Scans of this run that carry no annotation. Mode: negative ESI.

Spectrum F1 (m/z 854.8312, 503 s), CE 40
733.152 : 13
436.242 : 13
401.667 : 12
385.148 : 12
300.996 : 48
214.861 : 66
214.834 : 100
185.103 : 14

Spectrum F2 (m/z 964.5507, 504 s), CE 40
784.924 : 17
483.044 : 17
369.204 : 17
300.986 : 100
244.028 : 15
125.894 : 17

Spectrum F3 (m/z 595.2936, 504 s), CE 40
595.289 : 100
527.285 : 57
511.806 : 8
458.161 : 8
389.720 : 7
333.061 : 9
300.986 : 49
279.238 : 11
277.221 : 9
241.014 : 7
209.827 : 6
171.008 : 9
152.995 : 72
96.969 : 11
78.958 : 56

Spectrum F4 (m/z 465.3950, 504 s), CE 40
421.406 : 100
300.983 : 33
225.256 : 17
214.113 : 58
214.072 : 90
214.032 : 19
213.999 : 17

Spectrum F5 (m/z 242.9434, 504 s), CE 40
213.822 : 5
174.955 : 100
146.960 : 73
118.965 : 16

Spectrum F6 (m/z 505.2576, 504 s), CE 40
505.257 : 62
300.973 : 5
277.217 : 100
164.926 : 5
152.995 : 16
78.958 : 8

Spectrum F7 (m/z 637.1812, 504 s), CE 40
565.981 : 19
362.378 : 19
300.991 : 31
218.033 : 100
138.167 : 14
112.985 : 35

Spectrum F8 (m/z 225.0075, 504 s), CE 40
225.007 : 100
208.976 : 73
205.009 : 4
204.993 : 17
185.005 : 4
176.998 : 4
157.013 : 8
150.990 : 4
89.023 : 22
74.990 : 6

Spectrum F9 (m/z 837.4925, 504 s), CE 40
489.818 : 25
301.006 : 100
279.236 : 33
76.097 : 23

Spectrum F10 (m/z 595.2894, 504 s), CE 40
595.289 : 100
553.890 : 9
527.287 : 73
301.015 : 8
300.971 : 18
279.237 : 12
277.220 : 15
241.014 : 11
231.762 : 9
171.007 : 9
152.995 : 64
96.969 : 10
90.865 : 7
78.958 : 56
75.008 : 11
62.056 : 8
59.039 : 10

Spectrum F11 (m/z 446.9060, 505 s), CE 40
311.170 : 5
310.929 : 7
242.944 : 44
225.008 : 7
174.955 : 100
146.960 : 45
118.965 : 5

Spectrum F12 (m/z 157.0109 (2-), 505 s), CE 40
213.450 : 11
89.023 : 100

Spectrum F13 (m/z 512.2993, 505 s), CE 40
452.279 : 65
301.010 : 30
300.966 : 22
240.930 : 7
227.201 : 100
112.985 : 7
104.953 : 7
102.957 : 10
92.129 : 7
68.914 : 6

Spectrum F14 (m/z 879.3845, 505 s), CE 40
710.284 : 28
623.361 : 15
543.237 : 13
300.982 : 100
70.985 : 11

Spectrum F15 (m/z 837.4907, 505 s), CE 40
710.536 : 32
300.987 : 100
279.235 : 24
137.151 : 14
97.983 : 15

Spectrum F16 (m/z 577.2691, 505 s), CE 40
577.269 : 100
544.775 : 3
533.191 : 3
388.779 : 3
372.910 : 3
304.913 : 31
301.021 : 6
300.978 : 21
236.950 : 4
230.810 : 4
225.011 : 10
174.955 : 39
164.987 : 6
146.960 : 19
134.954 : 3
106.866 : 3
94.980 : 7
80.964 : 38
80.874 : 3
79.957 : 6
51.025 : 3

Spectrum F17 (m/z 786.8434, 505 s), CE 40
300.982 : 21
214.834 : 100
104.745 : 7
92.973 : 8
75.182 : 7
62.410 : 13
58.578 : 7

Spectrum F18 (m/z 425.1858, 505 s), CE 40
384.994 : 15
379.187 : 21
349.175 : 13
300.999 : 100
288.940 : 23
228.205 : 66
227.204 : 33
174.957 : 16
146.962 : 14
134.125 : 10
112.985 : 15

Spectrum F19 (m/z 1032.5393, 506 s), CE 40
819.381 : 26
520.968 : 23
301.058 : 33
300.993 : 100
300.932 : 30
182.807 : 27

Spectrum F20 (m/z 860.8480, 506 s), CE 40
710.038 : 34
449.397 : 12
300.997 : 100
191.103 : 12

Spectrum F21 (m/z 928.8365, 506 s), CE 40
709.770 : 51
301.013 : 95
300.970 : 100
225.242 : 25
86.043 : 24

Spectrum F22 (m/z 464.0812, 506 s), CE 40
464.083 : 100
449.065 : 40
434.038 : 23
400.273 : 18
395.392 : 29
378.049 : 24
363.022 : 24
337.829 : 13
300.997 : 30
214.192 : 15
214.126 : 29
214.087 : 80
214.052 : 16

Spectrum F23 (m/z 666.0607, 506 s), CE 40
666.062 : 100
400.091 : 16
327.752 : 16
301.016 : 44
300.973 : 79
281.347 : 17
277.252 : 17
99.926 : 16

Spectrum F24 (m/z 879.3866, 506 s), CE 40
524.586 : 22
315.103 : 24
301.005 : 100
264.881 : 26
80.870 : 22

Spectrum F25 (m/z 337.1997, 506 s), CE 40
337.200 : 56
316.988 : 4
301.009 : 7
269.212 : 100
197.190 : 17
132.980 : 5
59.013 : 29
57.034 : 5

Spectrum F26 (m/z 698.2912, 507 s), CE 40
616.983 : 13
553.939 : 14
300.999 : 100
290.845 : 12
112.985 : 19

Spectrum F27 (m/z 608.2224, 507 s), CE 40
540.234 : 100
301.007 : 42
300.966 : 34
263.898 : 21
152.995 : 100
99.083 : 20
78.958 : 84
61.999 : 18

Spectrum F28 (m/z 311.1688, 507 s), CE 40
311.169 : 100
242.943 : 2
183.011 : 35
174.955 : 29
146.960 : 15
118.965 : 2

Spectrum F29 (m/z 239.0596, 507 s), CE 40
223.028 : 100
213.783 : 16
102.956 : 43
91.021 : 7
74.990 : 6

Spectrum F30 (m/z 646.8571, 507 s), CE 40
588.309 : 16
340.684 : 16
310.249 : 13
301.021 : 35
300.979 : 100
174.809 : 14
159.117 : 12
139.827 : 14
63.922 : 14

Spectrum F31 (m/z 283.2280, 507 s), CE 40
283.232 : 100
268.845 : 6
268.039 : 8
262.996 : 15
242.989 : 15
223.002 : 8
218.987 : 6
216.991 : 20
214.994 : 9
214.190 : 6
213.083 : 5
176.997 : 8
166.993 : 16
132.153 : 6
116.996 : 7

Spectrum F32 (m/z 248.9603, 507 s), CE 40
112.985 : 100

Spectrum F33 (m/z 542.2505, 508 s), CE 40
542.254 : 4
474.263 : 100
277.218 : 66
218.107 : 5
196.037 : 10
152.995 : 5
140.012 : 4
78.958 : 20

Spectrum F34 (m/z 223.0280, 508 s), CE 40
223.028 : 100
208.041 : 1
206.997 : 4
202.995 : 2
182.989 : 1
154.995 : 1
149.009 : 7
116.995 : 1
93.000 : 2
74.990 : 8

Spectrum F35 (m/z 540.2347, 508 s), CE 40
540.234 : 95
453.211 : 10
300.979 : 10
280.024 : 6
277.220 : 4
262.012 : 7
192.989 : 5
152.995 : 100
96.969 : 6
78.958 : 56

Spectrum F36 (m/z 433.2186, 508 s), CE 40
413.000 : 15
365.230 : 100
300.985 : 38
297.244 : 81
214.757 : 10
214.263 : 41
152.997 : 35
112.985 : 85
78.958 : 15

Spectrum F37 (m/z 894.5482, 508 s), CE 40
512.464 : 27
300.993 : 100
195.970 : 22
146.032 : 24

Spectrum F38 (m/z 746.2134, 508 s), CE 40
440.220 : 4
301.008 : 7
282.255 : 9
281.251 : 10
280.241 : 15
279.233 : 100
261.793 : 4
256.240 : 11
255.233 : 47
152.995 : 19
78.958 : 24

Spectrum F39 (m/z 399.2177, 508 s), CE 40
399.218 : 100
378.989 : 6
355.232 : 6
353.163 : 23
301.217 : 27
300.999 : 10
299.206 : 13
208.070 : 4
109.984 : 4
99.009 : 16
98.001 : 19

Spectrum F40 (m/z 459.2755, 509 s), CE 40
419.006 : 17
399.220 : 75
330.994 : 15
300.992 : 100
300.958 : 19
121.863 : 12
99.009 : 20
98.001 : 18
64.061 : 14

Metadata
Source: Triticum aestivum
MS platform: Thermo Q Exactive HF-X Orbitrap
Material: grain
Method: negative polarity, C18
Extract: 80% methanol
Strain: Zhoumai 22
Sample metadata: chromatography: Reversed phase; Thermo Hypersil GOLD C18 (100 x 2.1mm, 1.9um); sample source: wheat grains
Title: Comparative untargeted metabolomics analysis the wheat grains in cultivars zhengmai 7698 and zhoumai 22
